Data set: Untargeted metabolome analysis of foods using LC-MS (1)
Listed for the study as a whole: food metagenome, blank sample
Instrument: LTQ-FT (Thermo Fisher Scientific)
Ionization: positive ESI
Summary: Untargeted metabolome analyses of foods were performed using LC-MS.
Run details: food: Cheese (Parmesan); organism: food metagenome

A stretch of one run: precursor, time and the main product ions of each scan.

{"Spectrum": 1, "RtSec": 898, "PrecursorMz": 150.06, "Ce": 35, "x": [103.99, 132.90], "h": [31, 100]}

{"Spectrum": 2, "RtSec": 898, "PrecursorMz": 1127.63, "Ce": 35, "x": [800.22, 864.61, 978.21, 1040.04, 1052.48, 1103.94, 1111.11], "h": [100, 41, 33, 24, 32, 22, 27]}

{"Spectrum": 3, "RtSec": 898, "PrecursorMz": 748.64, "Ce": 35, "x": [405.48, 446.98, 490.18, 507.90, 512.91, 523.13, 539.10, 542.15, 556.13, 596.99, 598.27, 617.08, 619.01, 620.24, 629.41, 630.03, 632.20, 633.23, 656.36, 658.23, 688.29, 690.27, 712.00, 715.54, 730.05], "h": [59, 20, 37, 16, 53, 27, 47, 55, 39, 12, 22, 61, 30, 38, 24, 78, 22, 100, 53, 21, 27, 39, 94, 42, 66]}

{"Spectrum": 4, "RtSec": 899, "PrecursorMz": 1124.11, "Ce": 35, "x": [584.29, 760.32, 778.81, 892.25, 946.02, 992.17, 1003.92, 1044.08, 1066.22, 1087.91], "h": [61, 45, 100, 70, 30, 57, 37, 50, 83, 77]}

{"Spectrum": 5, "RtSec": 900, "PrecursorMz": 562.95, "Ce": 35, "x": [244.51, 340.21, 341.25, 391.22, 395.38, 400.50, 413.36, 415.15, 416.28, 430.95, 432.21, 433.13, 434.14, 444.30, 445.11, 447.09, 449.87, 460.38, 461.26, 462.29, 471.39, 472.31, 488.98, 490.02, 495.28, 502.14, 504.32, 516.16, 517.07, 519.24, 524.97, 526.00, 526.98, 540.45, 544.28, 545.09], "h": [12, 100, 63, 13, 10, 14, 22, 14, 11, 26, 22, 16, 23, 14, 22, 37, 11, 20, 16, 13, 11, 36, 19, 45, 20, 20, 46, 24, 25, 11, 18, 15, 25, 11, 89, 39]}

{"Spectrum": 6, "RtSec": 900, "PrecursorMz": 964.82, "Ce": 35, "x": [283.42, 708.97, 720.56, 774.05, 788.90, 834.86, 836.25, 847.93, 867.84, 891.65, 896.04, 900.21, 904.86, 907.07, 946.84], "h": [28, 16, 17, 32, 33, 19, 15, 12, 56, 45, 9, 100, 55, 10, 50]}

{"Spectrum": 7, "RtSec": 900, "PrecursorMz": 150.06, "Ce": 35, "x": [103.96, 132.91], "h": [29, 100]}

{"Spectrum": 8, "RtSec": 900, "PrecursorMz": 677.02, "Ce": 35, "x": [424.07, 488.02, 499.28, 509.23, 510.09, 527.14, 530.45, 545.22, 546.03, 548.23, 559.24, 560.95, 618.23, 641.24], "h": [64, 94, 64, 36, 26, 14, 26, 44, 52, 100, 85, 40, 39, 25]}

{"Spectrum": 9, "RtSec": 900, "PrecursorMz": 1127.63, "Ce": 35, "x": [588.15, 610.36, 898.80, 995.89, 1006.89, 1012.13, 1068.91, 1091.97], "h": [15, 90, 11, 100, 89, 69, 81, 39]}

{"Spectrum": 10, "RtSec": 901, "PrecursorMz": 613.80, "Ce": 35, "x": [402.97, 404.35, 425.22, 427.18, 439.18, 447.82, 461.47, 462.15, 463.27, 464.36, 465.57, 475.25, 483.02, 484.09, 487.19, 488.04, 495.24, 495.94, 497.15, 498.31, 501.37, 516.53, 528.57, 530.89, 553.98, 554.97, 555.95, 567.05, 567.98, 570.27, 575.18, 576.05, 577.78], "h": [26, 13, 9, 15, 13, 13, 82, 43, 68, 13, 13, 30, 30, 16, 9, 7, 14, 17, 44, 9, 19, 33, 100, 17, 47, 25, 13, 70, 51, 25, 24, 36, 10]}

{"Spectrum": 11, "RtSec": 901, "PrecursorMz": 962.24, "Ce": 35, "x": [702.70, 719.54, 769.23, 770.53, 797.11, 802.64, 806.99, 812.91, 845.04, 846.51, 855.45, 873.02, 908.83, 915.70, 918.04], "h": [39, 100, 36, 11, 22, 10, 13, 39, 28, 8, 51, 15, 29, 21, 42]}

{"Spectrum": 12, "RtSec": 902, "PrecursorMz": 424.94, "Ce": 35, "x": [191.04, 195.87, 211.00, 236.09, 270.38, 271.50, 273.36, 274.09, 279.21, 288.38, 289.42, 292.13, 293.08, 294.06, 295.47, 307.01, 307.95, 309.07, 310.45, 325.84, 334.31, 335.37, 352.15, 364.38, 365.21, 366.19, 367.24, 377.07, 380.22, 381.17, 389.12, 390.60, 407.07, 408.33, 416.34, 417.09], "h": [23, 16, 36, 21, 20, 34, 34, 33, 47, 83, 20, 17, 66, 18, 31, 94, 18, 23, 17, 25, 32, 15, 14, 42, 71, 34, 100, 16, 46, 19, 55, 15, 64, 22, 76, 19]}

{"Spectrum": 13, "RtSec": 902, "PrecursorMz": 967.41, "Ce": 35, "x": [601.35, 676.14, 685.47, 718.37, 722.23, 813.43, 815.41, 817.77, 821.18, 829.14, 836.47, 849.96, 851.17, 887.10, 893.90, 902.10, 908.10, 908.71, 930.48, 949.04], "h": [26, 28, 22, 32, 6, 33, 25, 9, 61, 26, 29, 10, 57, 38, 16, 100, 34, 100, 40, 37]}

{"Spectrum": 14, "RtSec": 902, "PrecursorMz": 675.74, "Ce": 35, "x": [204.92, 404.10, 465.01, 484.07, 495.15, 504.15, 509.39, 510.26, 524.29, 527.15, 528.20, 541.23, 544.27, 544.97, 545.96, 547.25, 549.10, 557.04, 558.00, 558.93, 576.25, 582.67, 585.12, 601.28, 607.15, 611.00, 614.72, 616.11, 616.77, 618.05, 622.13, 637.45, 639.06, 640.36, 646.10, 658.62], "h": [13, 46, 28, 18, 21, 48, 10, 49, 100, 88, 81, 16, 48, 20, 22, 95, 10, 40, 97, 51, 42, 13, 99, 15, 19, 35, 28, 32, 12, 76, 26, 69, 40, 13, 12, 86]}

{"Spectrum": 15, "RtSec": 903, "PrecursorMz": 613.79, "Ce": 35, "x": [206.18, 385.25, 400.92, 401.96, 404.33, 423.17, 427.16, 446.23, 460.23, 462.19, 463.16, 464.19, 465.24, 467.49, 475.17, 481.54, 482.31, 484.14, 485.14, 496.41, 497.14, 498.15, 501.38, 549.33, 553.14, 554.58, 555.75, 556.56, 566.99, 568.00, 575.00, 577.00, 578.13, 594.51, 595.45, 596.12], "h": [12, 8, 20, 15, 58, 14, 100, 15, 18, 56, 42, 54, 31, 11, 9, 17, 19, 45, 17, 77, 77, 47, 15, 11, 11, 11, 99, 14, 36, 20, 18, 53, 41, 13, 42, 12]}

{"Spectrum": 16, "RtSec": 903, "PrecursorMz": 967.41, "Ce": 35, "x": [463.65, 640.31, 732.89, 757.44, 817.99, 835.06, 836.36, 838.57, 841.02, 849.02, 850.94, 862.22, 873.34, 880.87, 901.32, 910.08, 930.67, 943.83, 948.92, 953.64, 967.71], "h": [13, 33, 45, 30, 100, 49, 30, 42, 30, 83, 70, 16, 29, 37, 49, 56, 46, 98, 17, 34, 45]}

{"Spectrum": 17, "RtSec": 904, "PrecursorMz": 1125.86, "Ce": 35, "x": [473.75, 615.97, 697.37, 762.20, 971.14], "h": [100, 15, 10, 48, 31]}

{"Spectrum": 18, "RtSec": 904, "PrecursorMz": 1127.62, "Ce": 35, "x": [946.58, 958.84, 978.17, 981.58, 1004.98], "h": [55, 71, 57, 100, 34]}

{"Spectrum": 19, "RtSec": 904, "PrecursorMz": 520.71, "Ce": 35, "x": [279.87, 285.29, 301.14, 325.53, 329.40, 340.04, 367.25, 368.23, 369.32, 371.20, 371.92, 373.05, 389.16, 390.11, 391.29, 402.08, 403.10, 404.22, 405.22, 423.55, 430.32, 434.12, 445.31, 446.15, 457.38, 459.42, 462.16, 463.07, 476.46, 477.06, 482.16, 483.23, 484.27, 485.28, 492.36, 502.43], "h": [12, 17, 12, 20, 17, 25, 16, 55, 19, 19, 12, 12, 100, 16, 53, 21, 22, 82, 94, 17, 46, 15, 14, 14, 14, 15, 41, 83, 35, 15, 24, 17, 57, 20, 23, 59]}

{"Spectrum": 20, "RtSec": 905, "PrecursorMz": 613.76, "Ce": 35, "x": [383.13, 401.22, 404.22, 408.18, 423.07, 427.26, 431.98, 440.07, 446.05, 461.88, 462.48, 464.05, 473.35, 474.21, 477.19, 481.97, 482.92, 484.21, 484.94, 495.21, 496.24, 497.14, 498.19, 524.18, 528.39, 538.70, 545.16, 553.10, 555.11, 556.10, 566.84, 575.40, 577.09, 578.10, 595.10, 596.02], "h": [12, 24, 14, 19, 23, 74, 13, 22, 13, 70, 23, 91, 14, 18, 15, 94, 40, 71, 23, 53, 87, 100, 60, 31, 25, 40, 25, 13, 45, 94, 21, 43, 80, 50, 34, 31]}

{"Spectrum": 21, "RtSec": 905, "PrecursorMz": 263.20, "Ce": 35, "x": [132.06, 134.97, 144.87, 151.05, 153.03, 163.33, 165.97, 171.17, 172.93, 173.85, 187.17, 188.16, 190.89, 195.09, 198.17, 199.14, 200.91, 203.11, 204.11, 207.02, 215.22, 216.35, 217.10, 218.17, 219.08, 221.02, 221.97, 222.61, 226.96, 230.99, 233.37, 239.25, 239.96, 245.11, 246.03], "h": [32, 8, 2, 6, 5, 3, 14, 4, 16, 2, 2, 6, 3, 10, 2, 27, 21, 3, 3, 4, 2, 5, 39, 2, 9, 5, 100, 3, 4, 8, 5, 3, 3, 58, 44]}

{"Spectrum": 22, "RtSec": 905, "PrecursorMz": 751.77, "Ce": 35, "x": [402.40, 519.03, 534.56, 547.98, 553.18, 559.23, 576.25, 578.35, 581.07, 585.89, 590.25, 598.40, 601.82, 605.15, 611.65, 613.23, 619.73, 620.51, 621.98, 623.15, 632.33, 633.40, 634.18, 634.83, 635.72, 649.05, 661.38, 664.57, 684.17, 686.18, 693.39, 694.16, 705.08, 716.16, 732.27, 733.46], "h": [17, 16, 13, 15, 13, 22, 27, 24, 51, 22, 15, 18, 29, 44, 40, 22, 17, 28, 37, 65, 33, 72, 29, 23, 100, 30, 19, 29, 40, 73, 91, 27, 39, 29, 23, 21]}

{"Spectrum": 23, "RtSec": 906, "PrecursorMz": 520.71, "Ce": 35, "x": [367.28, 372.34, 388.13, 389.16, 402.24, 403.09, 404.21, 423.41, 430.04, 453.15, 461.55, 462.27, 463.19, 474.29, 476.20, 477.12, 482.08, 484.21, 502.07, 503.21], "h": [27, 7, 7, 100, 10, 10, 62, 12, 11, 25, 14, 9, 45, 24, 7, 17, 12, 14, 18, 7]}

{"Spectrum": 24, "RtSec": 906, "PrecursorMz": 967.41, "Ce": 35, "x": [549.07, 637.45, 802.09, 837.84, 843.75, 849.26, 850.93, 886.86, 948.08, 949.50], "h": [48, 18, 75, 71, 56, 27, 53, 54, 76, 100]}

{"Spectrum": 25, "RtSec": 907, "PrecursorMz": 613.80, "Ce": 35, "x": [373.40, 403.14, 461.21, 462.18, 463.22, 464.22, 465.16, 466.08, 467.32, 468.36, 481.15, 482.20, 483.21, 489.25, 494.41, 495.39, 496.13, 497.16, 498.26, 509.10, 524.36, 532.22, 537.03, 545.97, 550.29, 551.38, 554.22, 555.36, 556.23, 575.24, 577.03, 578.06, 590.12, 595.07, 596.23, 603.16], "h": [22, 15, 41, 29, 19, 29, 43, 36, 46, 30, 14, 53, 14, 23, 29, 60, 51, 97, 61, 21, 26, 20, 16, 23, 26, 37, 39, 79, 100, 23, 64, 44, 29, 64, 89, 35]}

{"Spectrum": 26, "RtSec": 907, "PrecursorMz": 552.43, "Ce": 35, "x": [259.35, 285.93, 361.29, 382.05, 385.20, 401.08, 402.13, 403.13, 404.99, 406.15, 420.15, 421.16, 422.33, 423.04, 433.05, 435.30, 436.16, 437.16, 441.26, 463.05, 484.13, 492.27, 493.28, 494.23, 494.98, 506.15, 508.05, 509.09, 509.74, 514.17, 515.12, 516.14, 517.54, 519.45, 534.04, 535.14], "h": [10, 8, 24, 32, 19, 54, 18, 23, 39, 18, 46, 100, 35, 40, 10, 23, 20, 49, 11, 8, 13, 8, 8, 97, 14, 15, 23, 11, 9, 13, 9, 12, 10, 10, 46, 38]}

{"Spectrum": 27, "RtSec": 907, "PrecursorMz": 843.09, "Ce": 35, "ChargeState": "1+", "x": [304.28, 494.37, 525.52, 631.78, 651.42, 671.99, 673.94, 690.29, 690.94, 692.84, 694.18, 710.89, 714.16, 725.13, 726.88, 754.52, 767.96, 782.36, 784.22, 785.12, 805.20, 806.21, 823.70, 825.58], "h": [14, 17, 17, 12, 58, 35, 16, 11, 32, 24, 59, 31, 100, 98, 80, 51, 13, 22, 38, 8, 16, 33, 26, 8]}

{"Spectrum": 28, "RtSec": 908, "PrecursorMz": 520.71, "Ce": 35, "x": [241.10, 301.29, 312.06, 329.04, 368.20, 370.41, 371.22, 377.38, 388.08, 389.16, 390.15, 391.13, 402.22, 403.01, 404.10, 405.16, 430.16, 431.11, 438.06, 446.44, 452.33, 453.22, 459.28, 460.20, 461.07, 462.31, 463.21, 474.22, 477.35, 482.10, 482.95, 484.13, 485.02, 492.86, 502.25, 503.29], "h": [8, 8, 8, 32, 48, 12, 27, 12, 21, 100, 39, 18, 7, 23, 92, 47, 22, 14, 14, 8, 7, 9, 9, 13, 8, 47, 24, 30, 22, 10, 11, 34, 43, 8, 28, 28]}

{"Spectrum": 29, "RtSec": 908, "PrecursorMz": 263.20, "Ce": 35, "x": [86.02, 126.91, 132.09, 134.91, 151.04, 171.34, 173.11, 173.88, 175.10, 185.23, 195.02, 199.22, 201.11, 203.01, 207.25, 217.09, 222.07, 226.70, 227.99, 229.12, 239.71, 245.11, 246.16, 248.09], "h": [6, 10, 100, 9, 19, 5, 6, 22, 14, 5, 8, 25, 15, 10, 4, 19, 49, 10, 6, 10, 6, 53, 35, 10]}

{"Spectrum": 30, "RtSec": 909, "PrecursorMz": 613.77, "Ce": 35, "x": [377.79, 379.21, 381.36, 401.03, 403.10, 404.25, 422.29, 427.23, 446.17, 461.38, 462.13, 463.09, 464.05, 465.09, 471.20, 480.02, 481.18, 482.31, 483.19, 494.45, 495.10, 496.01, 497.03, 498.21, 502.01, 546.00, 553.16, 554.46, 556.16, 559.21, 569.26, 576.09, 576.97, 578.09, 596.11, 597.53], "h": [33, 21, 32, 37, 13, 31, 16, 39, 15, 12, 40, 18, 24, 43, 13, 12, 26, 44, 42, 17, 34, 46, 66, 56, 19, 23, 15, 27, 100, 16, 22, 22, 64, 42, 13, 15]}

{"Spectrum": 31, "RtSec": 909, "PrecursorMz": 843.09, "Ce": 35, "x": [318.33, 322.41, 363.04, 497.98, 519.09, 578.11, 588.29, 597.25, 613.53, 650.51, 652.25, 667.24, 686.58, 688.15, 690.14, 691.21, 693.31, 697.34, 711.14, 712.11, 712.95, 714.13, 716.25, 725.19, 726.06, 727.00, 728.03, 737.24, 752.47, 753.13, 768.06, 769.69, 783.61, 784.26, 807.42, 842.99], "h": [27, 3, 16, 23, 7, 5, 6, 7, 24, 12, 8, 8, 13, 5, 26, 55, 20, 74, 5, 34, 12, 4, 21, 100, 10, 58, 5, 5, 8, 20, 8, 15, 22, 16, 25, 8]}

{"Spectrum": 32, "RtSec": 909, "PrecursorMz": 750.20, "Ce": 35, "x": [363.07, 404.34, 503.52, 523.58, 531.29, 564.18, 575.76, 581.35, 597.30, 598.33, 601.73, 610.82, 614.12, 618.23, 619.15, 619.89, 623.89, 632.07, 633.36, 634.33, 645.11, 655.90, 664.00, 678.55, 685.27, 692.33, 702.55, 703.92, 705.37, 712.06, 714.15, 722.18, 733.44], "h": [4, 18, 6, 18, 30, 9, 17, 8, 4, 20, 25, 6, 18, 45, 10, 8, 15, 46, 100, 45, 21, 22, 10, 5, 18, 42, 45, 20, 9, 36, 50, 11, 7]}

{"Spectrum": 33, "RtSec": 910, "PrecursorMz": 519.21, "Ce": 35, "x": [226.09, 301.24, 346.22, 368.23, 373.10, 375.33, 377.25, 381.62, 387.21, 388.19, 388.87, 390.05, 401.06, 401.78, 403.13, 403.80, 406.58, 418.33, 419.39, 421.31, 422.35, 426.12, 429.19, 444.81, 445.46, 447.27, 448.65, 451.03, 457.12, 460.77, 461.50, 473.19, 476.26, 481.20, 483.09, 501.30], "h": [9, 5, 5, 19, 9, 11, 10, 8, 14, 35, 8, 22, 8, 11, 100, 20, 10, 12, 6, 45, 19, 7, 22, 9, 8, 33, 9, 14, 18, 23, 29, 26, 10, 7, 32, 49]}

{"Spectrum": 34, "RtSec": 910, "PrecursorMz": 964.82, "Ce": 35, "x": [421.40, 833.27, 858.80, 907.09, 911.60, 912.96, 947.09], "h": [36, 70, 94, 87, 100, 16, 32]}

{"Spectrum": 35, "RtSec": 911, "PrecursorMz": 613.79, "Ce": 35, "x": [220.08, 357.21, 385.21, 401.29, 403.31, 404.33, 427.16, 460.15, 461.02, 462.26, 462.94, 464.20, 466.92, 467.55, 477.30, 483.03, 484.18, 485.20, 493.16, 494.96, 496.11, 497.17, 498.07, 499.18, 508.42, 523.05, 524.03, 545.22, 547.89, 555.22, 556.29, 567.15, 567.98, 577.15, 578.15, 596.34], "h": [13, 11, 12, 32, 11, 16, 39, 11, 29, 43, 14, 23, 11, 16, 13, 47, 14, 12, 18, 21, 87, 100, 53, 11, 11, 16, 17, 18, 22, 30, 28, 11, 12, 42, 33, 68]}

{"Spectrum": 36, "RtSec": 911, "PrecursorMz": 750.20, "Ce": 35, "x": [197.45, 408.06, 434.44, 446.14, 473.53, 477.01, 511.29, 537.94, 544.91, 570.88, 575.29, 576.11, 579.42, 584.33, 595.98, 601.04, 619.22, 620.14, 621.13, 630.30, 632.12, 633.80, 634.41, 638.91, 684.34, 685.02, 689.52, 691.60, 704.10, 706.83, 712.06, 714.09, 730.71, 731.82], "h": [11, 6, 9, 9, 10, 16, 6, 6, 11, 28, 36, 13, 29, 8, 8, 74, 80, 17, 66, 25, 100, 61, 38, 44, 10, 35, 56, 52, 24, 12, 15, 9, 8, 24]}

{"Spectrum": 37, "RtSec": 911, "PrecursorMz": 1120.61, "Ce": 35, "x": [539.46, 1074.04], "h": [100, 83]}

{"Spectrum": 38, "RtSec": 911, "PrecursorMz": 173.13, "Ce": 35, "x": [58.00, 84.95, 87.14, 99.99, 112.04, 113.03, 114.09, 116.07, 117.18, 125.92, 127.04, 128.01, 129.99, 131.83, 138.26, 142.79, 145.06, 149.95, 155.09, 156.06, 163.80], "h": [8, 3, 5, 11, 3, 3, 4, 41, 9, 10, 46, 12, 27, 100, 6, 14, 8, 4, 36, 73, 13]}

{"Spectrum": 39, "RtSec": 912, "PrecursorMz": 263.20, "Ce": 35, "x": [85.95, 114.16, 131.97, 134.07, 135.00, 135.95, 150.62, 166.12, 173.01, 176.00, 181.21, 183.01, 186.95, 191.20, 192.90, 194.10, 199.14, 201.15, 202.14, 206.72, 216.69, 217.31, 219.41, 220.20, 222.02, 225.20, 227.03, 228.28, 231.08, 233.29, 234.62, 235.42, 244.99, 246.08, 248.11, 249.24], "h": [15, 3, 38, 8, 27, 3, 14, 14, 15, 2, 4, 2, 2, 3, 4, 2, 11, 19, 3, 6, 17, 5, 23, 6, 69, 8, 17, 4, 5, 2, 6, 3, 100, 37, 2, 6]}

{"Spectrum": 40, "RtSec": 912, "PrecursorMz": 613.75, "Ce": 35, "x": [240.29, 336.96, 367.95, 377.06, 404.06, 406.82, 429.21, 460.41, 462.38, 464.21, 465.06, 467.16, 480.81, 482.27, 483.04, 484.11, 485.37, 496.56, 497.30, 498.02, 499.06, 509.58, 524.13, 529.03, 545.12, 553.21, 555.08, 555.80, 565.25, 567.10, 569.29, 574.97, 576.90, 577.90, 595.33, 596.53], "h": [19, 19, 14, 37, 57, 28, 25, 69, 18, 17, 25, 38, 31, 58, 32, 69, 15, 54, 29, 28, 23, 23, 25, 15, 19, 19, 100, 23, 48, 47, 24, 18, 58, 33, 58, 28]}
